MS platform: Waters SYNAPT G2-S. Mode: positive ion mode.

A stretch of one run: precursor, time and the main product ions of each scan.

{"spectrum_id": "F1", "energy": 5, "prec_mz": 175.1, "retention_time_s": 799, "x": [56.6, 67.0, 68.0, 81.0, 118.0, 133.9, 137.1, 149.0, 158.1, 161.1], "height": [58, 100, 51, 49, 49, 45, 64, 68, 55, 49]}

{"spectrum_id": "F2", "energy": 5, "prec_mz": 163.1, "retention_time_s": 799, "x": [102.7, 106.0, 122.1, 134.1, 136.1, 148.1, 163.1, 163.1], "height": [43, 46, 37, 55, 82, 37, 100, 39]}

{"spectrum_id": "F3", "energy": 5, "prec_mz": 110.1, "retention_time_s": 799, "x": [109.1, 110.1], "height": [37, 100]}

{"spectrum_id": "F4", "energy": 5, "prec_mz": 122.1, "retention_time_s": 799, "x": [107.1, 110.1, 122.1, 122.1], "height": [62, 100, 38, 79]}

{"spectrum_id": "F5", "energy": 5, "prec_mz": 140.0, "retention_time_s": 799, "x": [86.0, 99.0, 99.0, 101.0, 111.1, 112.1, 114.0, 117.0, 140.0], "height": [17, 100, 43, 36, 24, 22, 31, 25, 58]}

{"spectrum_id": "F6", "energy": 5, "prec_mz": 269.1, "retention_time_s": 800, "x": [53.4, 57.8, 61.7, 72.6, 87.0, 99.7, 112.6, 122.9, 128.3, 176.6, 184.0, 185.1, 191.1, 201.2, 213.0, 218.9, 226.0, 239.1, 241.1, 241.1, 242.1, 243.0, 243.1, 252.1, 258.3, 262.7, 269.1, 269.1], "height": [2, 1, 1, 1, 1, 1, 1, 2, 1, 2, 1, 1, 1, 1, 14, 1, 1, 1, 3, 16, 4, 2, 3, 1, 1, 1, 100, 1]}

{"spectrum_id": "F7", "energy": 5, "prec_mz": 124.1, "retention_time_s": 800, "x": [76.1, 83.1, 84.8, 88.1, 124.1, 124.1], "height": [18, 19, 35, 28, 26, 100]}

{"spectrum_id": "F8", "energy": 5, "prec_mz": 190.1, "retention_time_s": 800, "x": [66.0, 71.8, 93.1, 95.1, 106.1, 107.1, 108.1, 116.1, 119.1, 133.0, 134.1, 134.5, 135.1, 135.1, 136.1, 137.0, 149.1, 150.1, 163.1, 163.1, 165.1, 174.2, 177.1, 190.1], "height": [38, 29, 60, 77, 46, 71, 42, 69, 73, 29, 62, 37, 89, 42, 54, 46, 100, 77, 37, 44, 48, 65, 50, 33]}

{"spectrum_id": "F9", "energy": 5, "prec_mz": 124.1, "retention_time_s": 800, "x": [84.9, 124.1, 124.1], "height": [16, 100, 16]}

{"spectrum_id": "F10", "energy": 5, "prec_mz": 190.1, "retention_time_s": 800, "x": [108.1, 111.9, 123.1, 134.1, 149.0, 150.1, 162.0, 162.1, 163.1], "height": [33, 13, 16, 49, 19, 100, 16, 45, 18]}

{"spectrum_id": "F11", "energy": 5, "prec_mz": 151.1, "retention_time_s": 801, "x": [50.8, 51.3, 60.8, 62.9, 70.1, 71.2, 72.5, 74.2, 74.6, 76.8, 76.9, 76.9, 93.5, 97.4, 100.1, 102.1, 110.1, 127.6, 129.6, 135.3, 137.1, 144.3, 151.1, 151.1], "height": [71, 40, 37, 85, 63, 33, 31, 42, 32, 29, 54, 37, 56, 50, 33, 44, 58, 37, 96, 48, 37, 100, 25, 54]}

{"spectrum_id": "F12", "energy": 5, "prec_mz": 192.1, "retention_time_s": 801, "x": [72.7, 76.5, 79.1, 92.0, 111.1, 137.7, 138.7, 148.5, 166.0, 192.1, 192.1], "height": [43, 79, 49, 60, 28, 47, 42, 28, 51, 45, 100]}

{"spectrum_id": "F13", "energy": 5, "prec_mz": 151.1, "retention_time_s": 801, "x": [72.1, 94.4, 96.1, 98.1, 107.1, 110.1, 110.2, 111.1, 111.1, 112.1, 125.6, 131.2, 151.1, 151.1, 151.3], "height": [46, 38, 52, 41, 64, 100, 36, 48, 29, 36, 43, 43, 34, 91, 34]}

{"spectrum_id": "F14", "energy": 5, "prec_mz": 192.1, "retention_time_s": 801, "x": [109.1, 113.1, 135.6, 138.6, 148.1, 150.1, 151.1, 192.1], "height": [57, 54, 63, 37, 33, 61, 35, 100]}

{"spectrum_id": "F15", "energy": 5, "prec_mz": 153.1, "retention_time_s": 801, "x": [51.5, 52.1, 52.9, 59.1, 68.9, 77.6, 77.8, 78.8, 79.3, 82.1, 82.1, 87.1, 89.3, 95.1, 98.1, 100.2, 101.1, 104.2, 108.3, 114.0, 115.4, 116.1, 117.6, 132.6, 137.5, 138.3, 141.1, 149.9], "height": [28, 57, 56, 25, 39, 36, 34, 33, 29, 29, 45, 26, 41, 43, 36, 41, 26, 34, 28, 34, 47, 59, 55, 30, 100, 54, 49, 36]}

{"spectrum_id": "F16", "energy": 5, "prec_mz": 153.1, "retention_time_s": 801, "x": [53.0, 55.4, 70.2, 72.9, 75.9, 80.2, 84.1, 87.6, 97.7, 98.1, 99.4, 101.7, 108.4, 111.1, 112.1, 114.1, 153.1, 153.1, 153.1], "height": [39, 33, 42, 21, 29, 21, 21, 21, 15, 16, 24, 46, 22, 26, 20, 53, 18, 100, 15]}

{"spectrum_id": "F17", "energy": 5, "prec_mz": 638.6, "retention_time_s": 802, "x": [54.6, 64.9, 66.5, 80.4, 92.4, 93.2, 100.9, 156.7, 164.6, 184.4, 206.6, 208.5, 221.9, 227.2, 230.4, 232.1, 283.3, 400.4, 423.8, 452.7, 458.7, 511.4, 549.3, 551.0, 620.0, 620.1, 636.3, 638.6], "height": [18, 28, 22, 17, 18, 26, 18, 30, 19, 25, 31, 22, 23, 31, 21, 26, 26, 34, 18, 18, 21, 21, 25, 20, 18, 23, 17, 100]}

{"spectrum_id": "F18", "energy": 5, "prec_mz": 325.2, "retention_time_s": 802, "x": [57.6, 63.1, 69.7, 133.7, 135.3, 136.3, 167.3, 173.6, 195.2, 200.1, 225.7, 228.1, 236.3, 250.7, 253.2, 269.1, 281.8, 295.2, 317.6, 325.2, 325.2, 325.2], "height": [52, 17, 45, 22, 100, 46, 46, 19, 28, 40, 19, 26, 40, 25, 18, 18, 32, 59, 30, 42, 34, 37]}

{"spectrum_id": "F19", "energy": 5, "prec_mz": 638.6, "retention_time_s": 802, "x": [72.1, 77.2, 156.9, 157.2, 160.5, 209.8, 210.6, 312.0, 354.4, 358.5, 366.6, 453.0, 463.7, 466.2, 478.4, 508.7, 517.3, 536.9, 565.7, 607.8, 608.5, 610.7, 635.7, 638.6, 638.6], "height": [24, 44, 41, 22, 32, 40, 48, 14, 26, 23, 17, 25, 19, 14, 16, 17, 18, 13, 24, 21, 13, 17, 15, 50, 100]}

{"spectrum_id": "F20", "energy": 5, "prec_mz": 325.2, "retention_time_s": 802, "x": [67.6, 91.5, 133.1, 177.5, 181.1, 193.1, 214.7, 215.0, 257.1, 257.1, 264.1, 283.1, 285.1, 285.2, 288.4, 293.2, 295.2, 325.2], "height": [29, 27, 100, 75, 96, 27, 62, 40, 31, 31, 38, 42, 25, 45, 35, 78, 44, 31]}

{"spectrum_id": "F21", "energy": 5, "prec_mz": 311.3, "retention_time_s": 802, "x": [59.1, 59.2, 61.2, 72.3, 84.5, 86.3, 98.0, 109.9, 114.9, 122.1, 138.1, 144.1, 144.3, 146.6, 149.8, 158.1, 168.4, 170.8, 179.5, 180.9, 181.1, 194.0, 205.7, 252.3, 252.8, 258.1, 294.7, 311.3], "height": [29, 100, 38, 28, 28, 30, 40, 32, 36, 31, 65, 27, 26, 27, 38, 41, 29, 34, 27, 67, 36, 26, 33, 32, 80, 50, 34, 66]}

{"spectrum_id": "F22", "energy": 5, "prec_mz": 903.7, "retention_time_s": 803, "x": [106.6, 146.9, 164.3, 187.3, 192.0, 257.3, 289.0, 324.4, 378.7, 399.5, 474.6, 493.4, 523.8, 526.9, 538.5, 630.0, 640.2, 664.0, 707.6, 746.6, 778.1, 778.9, 786.5, 833.2, 839.9, 903.6, 903.7, 903.8], "height": [20, 23, 44, 100, 22, 28, 72, 29, 29, 31, 30, 24, 41, 41, 38, 39, 31, 31, 31, 28, 42, 26, 41, 29, 29, 24, 50, 50]}

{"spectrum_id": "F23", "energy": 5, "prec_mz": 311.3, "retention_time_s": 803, "x": [98.1, 110.4, 129.4, 164.9, 173.5, 228.1, 237.0, 242.8, 248.9, 266.2, 273.0, 280.9, 297.3, 311.2, 311.3], "height": [21, 24, 11, 10, 10, 16, 15, 10, 19, 13, 15, 18, 13, 14, 100]}

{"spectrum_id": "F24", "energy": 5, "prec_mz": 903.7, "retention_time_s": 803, "x": [92.7, 179.4, 225.0, 253.6, 444.0, 496.2, 561.8, 655.3, 667.9, 693.6, 700.0, 709.3, 709.6, 710.5, 733.6, 768.2, 775.5, 778.0, 778.3, 803.7, 818.5, 832.5, 903.4, 903.6, 903.7, 903.7, 903.8, 904.0], "height": [70, 43, 96, 89, 40, 40, 100, 57, 38, 74, 38, 55, 77, 58, 38, 47, 58, 83, 42, 38, 74, 79, 38, 36, 98, 89, 77, 53]}

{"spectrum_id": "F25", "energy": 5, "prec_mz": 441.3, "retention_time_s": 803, "x": [51.9, 59.3, 89.7, 91.9, 92.5, 94.5, 97.7, 116.3, 132.5, 137.4, 138.4, 142.4, 158.2, 170.8, 193.7, 204.3, 215.0, 220.0, 249.7, 263.3, 281.9, 312.8, 330.1, 334.9, 346.1, 399.6, 441.3, 441.3], "height": [43, 34, 36, 36, 26, 25, 25, 31, 32, 26, 27, 24, 25, 31, 27, 57, 33, 33, 27, 72, 38, 30, 51, 30, 31, 29, 100, 25]}

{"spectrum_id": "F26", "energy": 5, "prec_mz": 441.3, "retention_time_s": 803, "x": [52.3, 73.7, 107.9, 109.1, 122.3, 122.9, 133.1, 148.9, 190.0, 241.9, 242.2, 328.1, 341.2, 346.6, 357.9, 369.7, 375.3, 382.0, 401.9, 406.9, 417.0, 417.2, 423.4, 431.1, 441.3, 441.3, 441.3, 441.3], "height": [20, 46, 20, 19, 29, 19, 24, 26, 19, 26, 24, 60, 26, 23, 33, 23, 39, 31, 29, 25, 24, 26, 62, 29, 63, 86, 100, 25]}

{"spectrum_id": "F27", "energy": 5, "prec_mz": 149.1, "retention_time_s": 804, "x": [51.2, 51.8, 55.0, 58.3, 63.5, 73.6, 89.5, 94.3, 103.8, 104.4, 105.5, 109.1, 111.1, 111.2, 113.3, 118.2, 121.9, 122.1, 123.1, 126.5, 128.6, 132.0, 133.4, 136.9, 148.9, 149.1, 149.1, 149.1], "height": [36, 62, 36, 34, 32, 32, 100, 48, 31, 38, 45, 45, 68, 84, 39, 43, 41, 41, 52, 32, 54, 100, 34, 34, 34, 48, 64, 76]}

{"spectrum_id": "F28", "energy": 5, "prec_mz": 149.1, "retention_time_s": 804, "x": [75.0, 83.2, 96.1, 101.0, 105.0, 109.1, 112.1, 112.1, 113.3, 122.1, 123.1, 124.1, 136.1, 149.0, 149.1], "height": [13, 17, 35, 37, 14, 44, 100, 23, 12, 45, 14, 13, 37, 17, 25]}

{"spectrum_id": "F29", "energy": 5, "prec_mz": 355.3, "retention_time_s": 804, "x": [56.3, 65.7, 76.4, 82.1, 85.3, 87.4, 104.5, 106.1, 154.4, 156.7, 159.5, 205.8, 208.6, 229.9, 230.1, 235.2, 245.2, 257.1, 275.4, 325.2, 327.0, 339.5, 345.7, 350.5, 351.4, 355.1, 355.3, 355.3], "height": [56, 50, 47, 61, 50, 42, 41, 62, 56, 41, 52, 47, 48, 67, 47, 47, 70, 47, 48, 46, 70, 43, 48, 64, 84, 55, 61, 100]}

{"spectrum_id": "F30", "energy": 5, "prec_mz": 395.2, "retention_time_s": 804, "x": [54.1, 94.8, 196.1, 199.0, 205.2, 255.1, 267.0, 299.9, 325.2, 334.8, 367.3, 381.5, 383.9, 395.2, 395.2], "height": [38, 100, 40, 69, 81, 88, 100, 43, 38, 45, 81, 36, 55, 48, 36]}

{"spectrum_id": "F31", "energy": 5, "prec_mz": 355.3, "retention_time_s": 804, "x": [59.8, 67.5, 112.1, 128.3, 139.1, 153.8, 187.0, 215.8, 232.8, 267.0, 288.7, 289.7, 295.6, 299.3, 315.1, 325.2, 345.0, 355.1, 355.2, 355.3, 355.3, 355.3], "height": [49, 42, 25, 100, 20, 48, 25, 19, 23, 46, 18, 23, 18, 18, 29, 42, 20, 82, 23, 41, 95, 17]}

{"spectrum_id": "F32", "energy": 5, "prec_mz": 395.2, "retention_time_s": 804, "x": [59.4, 69.6, 81.1, 89.3, 153.1, 190.8, 219.2, 225.1, 273.2, 285.1, 322.3, 378.3, 379.3, 395.2, 395.2, 395.2, 395.3, 395.3], "height": [41, 33, 67, 38, 50, 38, 58, 71, 40, 73, 71, 71, 100, 38, 90, 62, 40, 31]}

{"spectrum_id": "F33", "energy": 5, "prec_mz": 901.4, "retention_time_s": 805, "x": [91.8, 98.6, 101.0, 113.7, 121.3, 162.9, 189.4, 189.4, 193.5, 209.2, 352.2, 374.9, 380.4, 390.2, 512.4, 651.7, 727.3, 755.4, 782.6, 792.0, 793.7, 820.5, 824.3, 857.2, 898.2, 901.4, 901.5, 901.7], "height": [45, 36, 42, 44, 36, 39, 40, 65, 44, 37, 37, 38, 88, 44, 66, 36, 36, 39, 60, 46, 37, 45, 54, 41, 69, 55, 79, 100]}

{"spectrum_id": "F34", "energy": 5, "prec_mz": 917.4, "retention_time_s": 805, "x": [91.6, 190.5, 215.5, 235.2, 275.1, 312.3, 329.7, 349.4, 396.1, 579.1, 579.5, 591.4, 610.7, 617.8, 645.1, 691.9, 719.1, 757.8, 760.0, 766.0, 781.3, 784.4, 815.3, 816.5, 843.8, 902.7, 903.7, 917.4], "height": [20, 23, 28, 26, 47, 20, 24, 22, 27, 21, 29, 39, 31, 27, 20, 20, 42, 51, 21, 27, 22, 21, 24, 24, 43, 27, 23, 100]}

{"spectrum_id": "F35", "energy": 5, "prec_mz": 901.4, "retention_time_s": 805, "x": [98.9, 122.6, 133.0, 137.2, 201.3, 231.2, 250.2, 255.1, 288.3, 317.4, 362.4, 374.5, 419.7, 486.0, 512.0, 532.2, 583.7, 713.5, 733.8, 796.0, 826.7, 878.3, 881.1, 883.9, 895.1, 899.7, 901.4, 901.7], "height": [16, 12, 32, 23, 12, 11, 20, 11, 13, 21, 14, 16, 57, 15, 12, 20, 14, 18, 12, 12, 21, 12, 18, 18, 18, 14, 100, 18]}

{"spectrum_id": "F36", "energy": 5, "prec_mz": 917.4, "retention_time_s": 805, "x": [162.0, 173.5, 195.3, 203.7, 207.1, 227.9, 239.6, 293.5, 299.2, 316.0, 415.3, 453.4, 487.6, 501.0, 544.0, 563.3, 567.4, 572.0, 608.8, 660.9, 689.5, 902.4, 902.5, 904.0, 909.7, 917.4, 917.4, 917.7], "height": [8, 7, 15, 9, 10, 17, 9, 11, 16, 20, 7, 7, 9, 13, 12, 14, 7, 8, 7, 8, 17, 11, 12, 20, 9, 25, 100, 9]}

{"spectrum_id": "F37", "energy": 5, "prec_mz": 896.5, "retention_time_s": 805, "x": [64.4, 81.9, 86.1, 181.8, 233.4, 256.2, 290.0, 326.2, 366.0, 395.2, 418.5, 428.5, 480.7, 505.3, 514.4, 546.6, 612.2, 629.3, 638.3, 678.0, 686.2, 770.9, 780.1, 807.4, 863.0, 866.7, 892.4, 896.5], "height": [24, 21, 23, 20, 24, 20, 22, 21, 32, 49, 26, 20, 27, 30, 29, 36, 24, 21, 24, 22, 24, 21, 22, 28, 20, 21, 24, 100]}

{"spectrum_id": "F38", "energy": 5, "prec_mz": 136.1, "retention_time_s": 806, "x": [66.1, 109.1, 110.1, 136.1, 136.1], "height": [41, 31, 54, 60, 100]}

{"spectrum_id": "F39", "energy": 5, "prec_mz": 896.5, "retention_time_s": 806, "x": [99.4, 111.9, 151.1, 225.1, 238.1, 253.3, 283.8, 362.0, 381.3, 395.2, 395.2, 396.2, 418.6, 467.2, 484.5, 542.8, 549.9, 598.9, 631.5, 688.0, 807.4, 812.5, 854.3, 858.2, 881.8, 896.5, 896.5, 896.7], "height": [17, 61, 34, 62, 22, 18, 29, 16, 14, 44, 20, 18, 21, 18, 33, 18, 27, 24, 15, 24, 40, 18, 33, 17, 18, 100, 32, 19]}

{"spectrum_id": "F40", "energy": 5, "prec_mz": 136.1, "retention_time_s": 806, "x": [88.4, 99.0, 118.7, 136.1], "height": [72, 44, 62, 100]}

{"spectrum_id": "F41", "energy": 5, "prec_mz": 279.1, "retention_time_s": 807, "x": [51.3, 58.4, 61.9, 65.0, 70.8, 71.0, 71.9, 97.5, 105.3, 108.8, 112.9, 116.3, 123.9, 132.1, 156.5, 164.5, 166.8, 171.8, 195.1, 201.0, 213.4, 219.8, 238.7, 257.6, 259.1, 264.3, 265.1, 279.1], "height": [3, 3, 4, 3, 3, 4, 3, 4, 3, 3, 5, 5, 8, 4, 4, 3, 3, 3, 6, 20, 4, 4, 4, 3, 3, 5, 4, 100]}

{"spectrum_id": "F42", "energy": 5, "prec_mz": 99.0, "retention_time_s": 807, "x": [66.5, 85.0, 86.1, 93.6, 99.1], "height": [86, 83, 61, 68, 100]}

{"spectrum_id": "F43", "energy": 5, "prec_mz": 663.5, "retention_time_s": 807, "x": [65.9, 132.1, 135.7, 139.9, 188.6, 198.1, 227.2, 230.9, 250.4, 256.3, 311.3, 363.9, 380.9, 406.3, 500.8, 501.3, 501.9, 504.8, 533.2, 552.3, 573.2, 579.9, 584.3, 625.2, 663.3, 663.5, 663.5, 663.5], "height": [25, 21, 17, 22, 31, 18, 31, 59, 46, 35, 55, 30, 100, 40, 19, 16, 17, 18, 33, 35, 20, 21, 27, 20, 24, 31, 18, 14]}

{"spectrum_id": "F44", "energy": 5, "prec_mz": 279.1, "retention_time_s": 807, "x": [97.7, 131.3, 151.0, 170.0, 173.1, 201.0, 201.3, 203.1, 211.0, 213.9, 216.8, 231.1, 240.1, 240.3, 249.0, 253.2, 268.0, 279.1], "height": [1, 2, 2, 1, 3, 26, 2, 3, 2, 1, 1, 1, 1, 2, 2, 1, 2, 100]}

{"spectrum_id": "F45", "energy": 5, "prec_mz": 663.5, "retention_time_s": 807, "x": [148.4, 282.7, 439.2, 494.3, 496.3, 496.5, 509.6, 511.0, 530.3, 530.8, 580.0, 583.6, 587.5, 594.3, 607.4, 608.2, 608.4, 608.4, 641.3, 663.4, 663.5, 663.5], "height": [23, 24, 24, 33, 18, 17, 56, 22, 31, 17, 25, 17, 28, 30, 33, 21, 34, 16, 44, 36, 100, 32]}

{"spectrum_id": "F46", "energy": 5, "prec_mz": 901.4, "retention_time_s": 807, "x": [52.3, 63.1, 86.4, 87.7, 110.4, 111.7, 114.1, 120.2, 170.0, 190.4, 214.8, 256.9, 330.0, 481.3, 489.0, 499.7, 512.3, 527.9, 552.1, 600.8, 615.1, 630.7, 770.2, 776.5, 880.8, 883.7, 901.4, 901.7], "height": [56, 86, 78, 67, 58, 77, 68, 61, 72, 53, 52, 61, 58, 82, 90, 52, 71, 66, 58, 54, 56, 53, 54, 100, 73, 57, 54, 84]}

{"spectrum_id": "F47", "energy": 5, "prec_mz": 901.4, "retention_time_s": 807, "x": [77.5, 139.1, 231.7, 318.6, 346.2, 352.5, 396.4, 398.9, 406.9, 435.8, 478.1, 480.9, 493.6, 565.7, 609.7, 639.0, 651.1, 667.2, 676.3, 711.9, 746.8, 786.4, 848.7, 863.4, 901.4, 901.4, 901.7, 901.7], "height": [17, 13, 25, 14, 14, 22, 25, 14, 21, 13, 13, 16, 22, 16, 23, 29, 14, 13, 29, 14, 14, 14, 13, 18, 100, 47, 39, 41]}

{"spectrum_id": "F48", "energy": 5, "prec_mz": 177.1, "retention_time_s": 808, "x": [51.5, 58.3, 65.4, 70.0, 72.3, 79.5, 82.0, 88.6, 90.5, 97.4, 98.9, 102.0, 103.2, 112.8, 122.3, 122.9, 124.1, 133.7, 136.1, 137.1, 139.1, 139.6, 140.0, 148.4, 155.3, 165.4, 167.2, 177.1], "height": [56, 57, 100, 44, 42, 36, 41, 35, 58, 42, 31, 32, 65, 54, 49, 25, 32, 49, 31, 29, 25, 30, 69, 36, 35, 69, 37, 40]}

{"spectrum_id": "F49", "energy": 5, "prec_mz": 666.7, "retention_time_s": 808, "x": [194.5, 251.9, 295.2, 347.3, 371.1, 397.4, 409.1, 425.3, 425.4, 471.8, 514.4, 516.4, 523.5, 548.4, 631.5, 666.4, 666.4, 666.6, 666.6, 666.6, 667.0], "height": [26, 29, 23, 15, 18, 21, 30, 14, 21, 25, 15, 13, 34, 36, 44, 57, 20, 47, 25, 100, 31]}

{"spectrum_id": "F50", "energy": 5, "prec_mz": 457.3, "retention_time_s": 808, "x": [95.6, 109.5, 123.8, 144.1, 150.9, 151.6, 179.1, 222.1, 223.2, 236.7, 253.1, 418.3, 449.3, 457.3, 457.3], "height": [62, 23, 82, 60, 22, 100, 22, 29, 72, 34, 26, 46, 23, 50, 45]}

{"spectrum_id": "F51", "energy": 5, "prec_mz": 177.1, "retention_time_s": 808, "x": [50.6, 95.1, 97.1, 98.1, 98.1, 110.1, 123.1, 123.7, 130.1, 136.1, 137.1, 139.1, 149.1, 150.1, 177.1, 177.1, 177.1], "height": [25, 40, 44, 25, 37, 37, 19, 19, 23, 53, 100, 25, 43, 20, 44, 50, 78]}
